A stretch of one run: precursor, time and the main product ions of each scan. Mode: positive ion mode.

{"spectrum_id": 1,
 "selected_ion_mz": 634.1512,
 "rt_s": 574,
 "peak_list": [[223.0582,0.05],[267.9941,0.05],[285.0095,0.07],[286.0074,0.07],[288.0060,0.06],[299.0588,0.05],[300.0619,0.08],[301.0611,0.10],[303.0554,0.05],[355.0684,0.07],[356.0686,0.11],[357.0672,0.15],[358.0703,0.16],[360.0728,0.05],[634.1527,1.00]]}

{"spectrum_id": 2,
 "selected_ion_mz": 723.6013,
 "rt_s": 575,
 "peak_list": [[421.2357,0.01],[721.4958,0.01],[723.6021,1.00]]}

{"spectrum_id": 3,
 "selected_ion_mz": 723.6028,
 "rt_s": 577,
 "peak_list": [[120.9682,0.01],[121.1006,0.01],[265.2534,0.01],[421.2263,0.01],[506.3584,0.01],[579.5287,0.01],[603.5346,0.01],[605.5529,0.01],[606.5473,0.01],[623.4962,0.01],[721.4995,0.02],[721.5829,0.01],[723.6010,1.00]]}

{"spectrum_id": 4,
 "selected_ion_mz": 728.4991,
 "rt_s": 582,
 "peak_list": [[117.0926,0.07],[120.9655,0.08],[184.0638,0.06],[263.2359,0.06],[603.5322,0.13],[605.5427,0.11],[627.5380,0.14],[628.5491,0.09],[629.5414,0.06],[631.5649,0.42],[632.5744,0.22],[724.6034,0.11],[725.5066,0.20],[725.6129,0.24],[726.5248,0.07],[726.6166,0.07],[728.4971,1.00]]}

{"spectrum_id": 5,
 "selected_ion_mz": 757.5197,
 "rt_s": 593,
 "peak_list": [[184.0728,1.00],[185.0757,0.07],[757.5167,0.13]]}

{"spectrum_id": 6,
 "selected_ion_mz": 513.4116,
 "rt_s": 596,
 "peak_list": [[511.3781,0.05],[513.4118,1.00]]}

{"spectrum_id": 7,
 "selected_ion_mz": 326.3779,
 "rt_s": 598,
 "peak_list": [[116.9712,0.05],[186.2184,0.21],[326.3775,1.00]]}

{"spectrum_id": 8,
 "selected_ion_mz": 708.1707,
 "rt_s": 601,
 "peak_list": [[223.0643,0.05],[224.0653,0.03],[225.0593,0.03],[287.0086,0.03],[299.0645,0.05],[300.0620,0.02],[301.0589,0.05],[302.0593,0.02],[355.0695,0.05],[356.0721,0.05],[357.0680,0.10],[358.0675,0.07],[359.0251,0.02],[361.0244,0.06],[362.0294,0.03],[373.0984,0.04],[705.5037,0.04],[708.1696,1.00]]}

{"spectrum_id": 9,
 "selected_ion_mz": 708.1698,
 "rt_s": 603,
 "peak_list": [[223.0625,0.08],[224.0637,0.04],[287.0082,0.04],[299.0620,0.04],[300.0616,0.05],[301.0609,0.07],[355.0683,0.06],[356.0688,0.06],[357.0670,0.08],[358.0668,0.09],[359.0271,0.04],[359.0656,0.06],[360.0276,0.04],[361.0296,0.03],[606.5450,0.03],[705.5037,0.05],[706.5154,0.05],[708.1700,1.00]]}

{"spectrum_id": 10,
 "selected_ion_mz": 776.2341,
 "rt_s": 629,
 "peak_list": [[184.0726,0.55],[223.0627,0.32],[225.0435,0.12],[281.0514,0.12],[285.0094,0.23],[297.0821,0.10],[299.0616,0.46],[300.0627,0.12],[341.0172,0.09],[355.0695,1.00],[356.0697,0.33],[357.0682,0.21],[359.0281,0.33],[360.0282,0.12],[371.1015,0.34],[372.1017,0.10],[429.0903,0.23],[430.0902,0.10]]}

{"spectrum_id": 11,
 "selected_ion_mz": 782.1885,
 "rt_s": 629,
 "peak_list": [[184.0731,0.52],[223.0626,0.07],[285.0101,0.04],[287.0062,0.04],[299.0600,0.09],[300.0605,0.05],[355.0700,0.11],[356.0701,0.10],[357.0670,0.13],[358.0666,0.07],[359.0294,0.05],[360.0275,0.05],[361.0236,0.05],[371.1017,0.04],[373.0999,0.06],[431.0873,0.04],[779.5463,0.04],[782.1888,1.00]]}

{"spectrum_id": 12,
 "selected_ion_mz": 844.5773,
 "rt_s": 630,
 "peak_list": [[157.1253,0.04],[184.0739,0.05],[207.9978,0.03],[242.0163,0.04],[447.2961,0.06],[505.3362,0.03],[563.3781,0.04],[577.5186,0.04],[621.4207,0.03],[679.4655,0.04],[841.6563,0.03],[844.5818,1.00]]}

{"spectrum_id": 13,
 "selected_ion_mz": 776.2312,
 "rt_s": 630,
 "peak_list": [[184.0724,0.40],[223.0634,0.36],[225.0432,0.14],[281.0511,0.12],[285.0098,0.24],[297.0814,0.10],[299.0609,0.49],[300.0623,0.10],[301.0598,0.10],[341.0169,0.10],[355.0694,1.00],[356.0703,0.33],[357.0679,0.16],[359.0278,0.40],[360.0287,0.12],[371.1011,0.33],[372.1020,0.11],[429.0893,0.24]]}

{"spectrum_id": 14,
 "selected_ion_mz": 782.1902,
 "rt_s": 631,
 "peak_list": [[184.0727,0.71],[223.0647,0.05],[225.0574,0.04],[287.0065,0.04],[299.0637,0.08],[300.0644,0.07],[301.0584,0.08],[355.0721,0.11],[356.0732,0.12],[357.0677,0.18],[358.0648,0.07],[359.0299,0.04],[361.0281,0.07],[372.0995,0.05],[373.0994,0.05],[779.5394,0.06],[780.5475,0.04],[782.1888,1.00]]}

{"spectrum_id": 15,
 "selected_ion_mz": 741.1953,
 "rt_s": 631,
 "peak_list": [[147.0656,0.14],[149.0448,0.27],[167.0558,0.31],[221.0827,0.13],[225.0435,0.14],[239.0936,0.25],[281.0511,0.22],[282.0522,0.09],[299.0617,1.00],[300.0612,0.25],[301.0598,0.15],[341.0159,0.13],[344.9776,0.15],[355.0683,0.16],[359.0281,0.54],[360.0267,0.16],[415.0369,0.20],[603.5316,0.10]]}

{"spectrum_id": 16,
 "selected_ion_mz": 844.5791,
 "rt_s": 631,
 "peak_list": [[121.0993,0.04],[184.0758,0.06],[208.0001,0.05],[549.4980,0.04],[577.5261,0.06],[657.5825,0.05],[844.5805,1.00]]}

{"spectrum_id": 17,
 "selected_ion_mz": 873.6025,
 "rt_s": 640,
 "peak_list": [[299.0462,0.05],[321.2426,0.04],[447.2892,0.03],[505.3325,0.04],[575.5080,0.07],[576.5057,0.03],[577.5186,0.04],[603.5324,0.10],[605.5601,0.04],[615.4929,0.05],[737.5017,0.03],[869.7161,0.03],[870.7218,0.04],[871.5452,0.03],[871.6508,0.03],[871.7343,0.68],[872.0995,0.02],[873.6016,1.00]]}

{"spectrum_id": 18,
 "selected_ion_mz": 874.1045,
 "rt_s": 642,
 "peak_list": [[265.2508,0.05],[299.0373,0.03],[321.2406,0.03],[339.2904,0.03],[505.3356,0.03],[575.5031,0.07],[576.5074,0.07],[577.5161,0.06],[603.5381,0.07],[605.5466,0.03],[606.5486,0.03],[615.4958,0.07],[621.4210,0.05],[737.5034,0.03],[871.7369,0.61],[872.5208,0.03],[872.5878,0.12],[874.1049,1.00]]}

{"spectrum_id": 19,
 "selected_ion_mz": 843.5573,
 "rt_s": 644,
 "peak_list": [[87.0422,0.06],[421.2343,0.04],[495.4284,0.05],[591.3817,0.04],[649.4177,0.04],[820.5506,0.04],[843.5550,1.00]]}

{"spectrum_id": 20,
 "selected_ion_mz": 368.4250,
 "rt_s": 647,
 "peak_list": [[324.3260,0.14],[368.4254,1.00]]}

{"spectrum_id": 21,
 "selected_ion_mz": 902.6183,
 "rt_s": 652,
 "peak_list": [[233.1742,0.03],[265.2512,0.03],[389.2492,0.03],[447.2923,0.03],[601.5205,0.20],[602.5262,0.08],[603.5312,0.08],[604.5366,0.03],[605.5448,0.04],[617.5176,0.04],[618.5063,0.03],[621.4321,0.03],[679.4751,0.03],[898.7550,0.12],[899.7588,0.20],[900.6963,0.04],[900.7632,0.09],[902.6204,1.00]]}

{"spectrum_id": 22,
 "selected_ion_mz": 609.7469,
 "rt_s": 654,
 "peak_list": [[606.4984,0.07],[606.5352,0.06],[607.3889,0.07],[607.5288,0.40],[609.7468,1.00]]}

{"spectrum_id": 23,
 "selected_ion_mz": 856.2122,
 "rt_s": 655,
 "peak_list": [[223.0625,0.14],[299.0621,0.18],[300.0620,0.08],[301.0593,0.10],[355.0697,0.30],[356.0692,0.30],[357.0678,0.42],[358.0681,0.13],[359.0280,0.12],[360.0255,0.10],[361.0266,0.13],[371.1006,0.08],[372.1022,0.09],[373.0980,0.11],[429.0891,0.07],[431.0898,0.11],[799.6807,0.07],[856.2083,1.00]]}

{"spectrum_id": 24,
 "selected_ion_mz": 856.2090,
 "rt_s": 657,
 "peak_list": [[223.0646,0.11],[224.0639,0.08],[285.0096,0.11],[299.0612,0.15],[300.0618,0.11],[301.0597,0.14],[355.0688,0.36],[356.0710,0.35],[357.0691,0.45],[358.0670,0.14],[359.0291,0.16],[361.0282,0.15],[371.1009,0.14],[372.1037,0.10],[373.0978,0.17],[431.0864,0.17],[799.6823,0.12],[856.2088,1.00]]}

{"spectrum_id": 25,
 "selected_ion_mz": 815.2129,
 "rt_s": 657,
 "peak_list": [[149.0464,0.08],[184.0734,1.00],[185.0751,0.07],[225.0422,0.10],[239.0959,0.11],[281.0530,0.11],[285.0039,0.07],[299.0620,0.19],[344.9757,0.09],[355.0675,0.37],[359.0255,0.11],[360.0314,0.08],[421.2332,0.21],[606.5594,0.06],[628.5356,0.08],[811.5886,0.09],[812.6034,0.07],[813.5292,0.06]]}

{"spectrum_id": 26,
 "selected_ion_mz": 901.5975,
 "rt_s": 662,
 "peak_list": [[263.2367,0.04],[299.0402,0.05],[475.2810,0.03],[533.3309,0.03],[591.3713,0.04],[601.5166,0.08],[602.5168,0.02],[603.5401,0.03],[604.5382,0.03],[615.4940,0.03],[617.5042,0.02],[649.4064,0.02],[707.4498,0.04],[897.7527,0.18],[898.7563,0.22],[899.6337,0.03],[899.7637,0.16],[901.5968,1.00]]}

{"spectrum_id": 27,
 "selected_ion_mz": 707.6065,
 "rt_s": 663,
 "peak_list": [[606.5543,0.04],[705.5032,0.08],[705.5928,0.08],[707.6076,1.00]]}

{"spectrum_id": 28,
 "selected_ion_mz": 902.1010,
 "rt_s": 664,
 "peak_list": [[200.1204,0.04],[299.0402,0.07],[417.2474,0.03],[475.2866,0.03],[533.3316,0.03],[534.3256,0.03],[577.5186,0.04],[592.3640,0.03],[601.5164,0.07],[602.5222,0.03],[603.5370,0.07],[619.5300,0.04],[765.5089,0.03],[897.7507,0.03],[898.7536,0.21],[899.6321,0.04],[899.7638,0.20],[902.0992,1.00]]}

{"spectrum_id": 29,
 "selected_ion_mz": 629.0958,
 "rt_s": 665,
 "peak_list": [[627.4342,0.06],[629.0917,1.00]]}

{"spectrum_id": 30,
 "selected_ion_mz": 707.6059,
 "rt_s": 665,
 "peak_list": [[421.2264,0.04],[578.5247,0.03],[606.5531,0.08],[705.4286,0.05],[705.5113,0.16],[705.5858,0.33],[707.6068,1.00]]}

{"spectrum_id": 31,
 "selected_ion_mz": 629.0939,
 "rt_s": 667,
 "peak_list": [[380.2464,0.05],[627.4755,0.07],[629.0935,1.00]]}

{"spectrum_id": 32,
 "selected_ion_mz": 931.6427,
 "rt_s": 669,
 "peak_list": [[233.1729,0.03],[505.3372,0.03],[563.3799,0.03],[621.4061,0.03],[765.4938,0.03],[799.6895,0.03],[810.5897,0.02],[871.7255,0.03],[872.7404,0.03],[931.6369,1.00]]}

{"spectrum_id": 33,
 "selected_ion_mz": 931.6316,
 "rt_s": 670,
 "peak_list": [[157.1207,0.04],[359.2072,0.02],[417.2495,0.03],[533.3329,0.03],[592.3738,0.02],[649.4183,0.04],[707.4488,0.05],[766.5023,0.03],[799.6679,0.05],[823.5417,0.02],[871.7424,0.05],[928.6229,0.02],[929.1438,0.03],[929.7411,0.04],[931.6323,1.00]]}

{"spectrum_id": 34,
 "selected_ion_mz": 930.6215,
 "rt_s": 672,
 "peak_list": [[87.0458,0.02],[157.1250,0.02],[200.1246,0.02],[359.2005,0.02],[475.2842,0.02],[533.3391,0.02],[591.3685,0.03],[649.4172,0.04],[765.4922,0.02],[799.6799,0.03],[871.7463,0.02],[881.5936,0.02],[926.7067,0.02],[926.7582,0.02],[927.7562,0.03],[928.1450,0.03],[928.6478,0.04],[930.6202,1.00]]}

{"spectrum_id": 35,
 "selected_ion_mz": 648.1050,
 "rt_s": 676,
 "peak_list": [[421.2335,0.05],[645.4120,0.06],[645.5074,0.06],[648.1050,1.00]]}

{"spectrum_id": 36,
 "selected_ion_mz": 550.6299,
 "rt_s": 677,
 "peak_list": [[305.1407,0.04],[548.3946,0.07],[550.6320,1.00]]}

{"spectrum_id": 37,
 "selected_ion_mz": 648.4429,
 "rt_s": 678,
 "peak_list": [[380.2387,0.04],[447.2883,0.05],[645.4943,0.05],[648.4435,1.00]]}

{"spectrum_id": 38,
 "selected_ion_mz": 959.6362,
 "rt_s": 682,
 "peak_list": [[87.0448,0.03],[99.0815,0.03],[117.0923,0.03],[157.1221,0.03],[229.1415,0.02],[475.2821,0.02],[533.3311,0.02],[591.3685,0.02],[708.4721,0.02],[765.4973,0.05],[823.5491,0.02],[825.7028,0.04],[826.7084,0.03],[881.5880,0.03],[898.7555,0.02],[957.1709,0.03],[957.6414,0.04],[959.6393,1.00]]}

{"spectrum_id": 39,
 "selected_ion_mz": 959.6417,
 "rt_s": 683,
 "peak_list": [[87.0468,0.02],[99.0813,0.02],[157.1206,0.02],[175.1339,0.03],[177.1188,0.02],[417.2422,0.03],[475.2690,0.02],[533.3301,0.02],[591.3712,0.03],[649.4107,0.05],[707.4562,0.05],[765.4999,0.06],[825.6934,0.02],[882.5760,0.02],[937.1416,0.03],[939.6144,0.03],[957.6692,0.04],[959.6384,1.00]]}

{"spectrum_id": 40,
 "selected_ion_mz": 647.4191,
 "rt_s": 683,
 "peak_list": [[447.3028,0.09],[647.4245,1.00]]}

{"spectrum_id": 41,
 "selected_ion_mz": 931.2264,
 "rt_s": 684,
 "peak_list": [[299.0611,0.08],[300.0629,0.06],[301.0597,0.06],[355.0707,0.16],[356.0696,0.15],[357.0677,0.18],[358.0645,0.06],[359.0343,0.06],[359.0593,0.05],[360.0283,0.06],[361.0252,0.08],[362.0284,0.05],[372.0997,0.05],[373.1003,0.09],[374.1018,0.05],[431.0903,0.06],[929.2259,1.00],[931.2234,0.71]]}

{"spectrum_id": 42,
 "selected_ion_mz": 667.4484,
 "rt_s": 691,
 "peak_list": [[651.4448,0.06],[652.4407,0.05],[665.5519,0.06],[667.4494,1.00]]}

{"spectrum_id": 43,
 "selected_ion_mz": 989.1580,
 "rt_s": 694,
 "peak_list": [[87.0453,0.02],[99.0845,0.02],[359.2013,0.02],[417.2466,0.04],[475.2937,0.02],[533.3293,0.02],[591.3745,0.04],[649.4102,0.03],[707.4471,0.02],[765.5006,0.02],[823.5290,0.03],[824.5355,0.02],[825.6993,0.04],[882.5934,0.02],[986.1915,0.03],[986.6646,0.02],[987.1865,0.03],[989.1614,1.00]]}

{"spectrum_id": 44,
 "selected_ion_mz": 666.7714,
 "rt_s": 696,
 "peak_list": [[200.1209,0.05],[496.3277,0.07],[649.4047,0.06],[651.4333,0.10],[651.7725,0.06],[663.4626,0.15],[663.5884,0.05],[664.4744,0.06],[666.7678,1.00]]}

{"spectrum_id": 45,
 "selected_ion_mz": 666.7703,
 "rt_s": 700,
 "peak_list": [[283.2552,0.14],[311.2926,0.19],[663.4625,0.16],[664.4806,0.20],[666.7692,1.00]]}

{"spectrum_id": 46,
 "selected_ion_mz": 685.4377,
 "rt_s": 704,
 "peak_list": [[683.4540,0.01],[685.4371,1.00]]}

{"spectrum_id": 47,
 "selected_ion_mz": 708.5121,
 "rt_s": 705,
 "peak_list": [[439.2039,0.13],[495.2670,0.75],[496.2753,0.20],[497.2756,0.07],[551.3293,0.92],[552.3294,0.32],[553.3352,0.07],[607.3915,1.00],[608.3953,0.48],[609.3997,0.06],[663.4542,0.91],[664.4594,0.37],[665.4610,0.11],[705.4754,0.04],[705.5201,0.04],[706.5065,0.03]]}

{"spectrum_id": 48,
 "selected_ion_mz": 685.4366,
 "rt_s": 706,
 "peak_list": [[685.4369,1.00]]}

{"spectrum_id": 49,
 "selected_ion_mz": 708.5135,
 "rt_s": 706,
 "peak_list": [[439.2063,0.12],[495.2675,0.60],[496.2726,0.18],[497.2712,0.04],[551.3298,0.89],[552.3333,0.38],[553.3339,0.06],[607.3909,1.00],[608.3950,0.40],[609.3991,0.05],[663.4546,0.77],[664.4590,0.44],[665.4670,0.05]]}

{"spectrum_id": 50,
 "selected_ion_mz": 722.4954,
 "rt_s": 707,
 "peak_list": [[495.2677,0.09],[551.3303,0.09],[552.3323,0.04],[607.3921,0.11],[608.3950,0.04],[663.4545,0.08],[685.4369,1.00],[686.4413,0.31]]}

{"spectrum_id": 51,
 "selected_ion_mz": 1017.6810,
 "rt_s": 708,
 "peak_list": [[157.1217,0.03],[229.1426,0.03],[307.2625,0.04],[533.3297,0.03],[591.3672,0.05],[707.4516,0.04],[708.4603,0.03],[765.4984,0.03],[823.5421,0.04],[939.6161,0.03],[1015.2042,0.05],[1015.7081,0.03],[1017.6835,1.00]]}

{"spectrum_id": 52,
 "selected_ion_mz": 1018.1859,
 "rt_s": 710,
 "peak_list": [[87.0464,0.03],[475.2859,0.03],[591.3659,0.04],[765.5012,0.04],[994.6794,0.03],[1015.7089,0.05],[1016.2073,0.03],[1018.1804,1.00]]}

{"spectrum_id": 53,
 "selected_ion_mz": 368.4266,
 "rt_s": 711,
 "peak_list": [[324.3281,0.16],[325.3361,0.04],[368.4259,1.00]]}

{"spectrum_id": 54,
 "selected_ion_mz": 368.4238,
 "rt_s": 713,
 "peak_list": [[324.3314,0.11],[325.3307,0.04],[368.4260,1.00]]}

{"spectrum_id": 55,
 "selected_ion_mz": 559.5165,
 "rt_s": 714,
 "peak_list": [[557.4445,0.02],[559.5182,1.00]]}

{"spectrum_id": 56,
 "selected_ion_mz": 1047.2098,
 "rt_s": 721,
 "peak_list": [[649.4186,0.03],[1044.2264,0.04],[1047.2031,1.00]]}

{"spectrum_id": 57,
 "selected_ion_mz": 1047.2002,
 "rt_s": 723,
 "peak_list": [[592.3779,0.04],[1044.2271,0.04],[1044.7241,0.04],[1047.2056,1.00]]}

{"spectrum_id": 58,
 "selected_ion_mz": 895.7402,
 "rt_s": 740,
 "peak_list": [[293.2075,0.09],[294.2217,0.04],[295.2229,0.03],[321.2386,0.04],[575.5016,0.06],[603.5328,0.07],[604.5264,0.05],[613.4811,0.12],[614.4875,0.04],[615.4944,0.07],[825.7073,0.04],[826.6860,0.03],[892.6154,0.03],[893.7047,0.04],[893.7464,0.05],[895.7358,1.00]]}

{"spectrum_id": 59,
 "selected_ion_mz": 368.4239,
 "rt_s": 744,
 "peak_list": [[324.3311,0.11],[368.4254,1.00]]}

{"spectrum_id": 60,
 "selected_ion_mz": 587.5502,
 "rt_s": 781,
 "peak_list": [[586.4213,0.01],[587.4349,0.02],[587.5481,1.00]]}

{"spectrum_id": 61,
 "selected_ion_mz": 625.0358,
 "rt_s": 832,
 "peak_list": [[477.9892,0.04],[540.0056,0.11],[558.0164,0.04],[622.0287,1.00],[623.0320,0.18]]}

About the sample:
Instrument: maXis
Sample: method: C18 RP-UHPLC, positive polarity, maXis Impact; run type: blank
Project: GFOP - Food - Plate18 fermentedLQ
Repository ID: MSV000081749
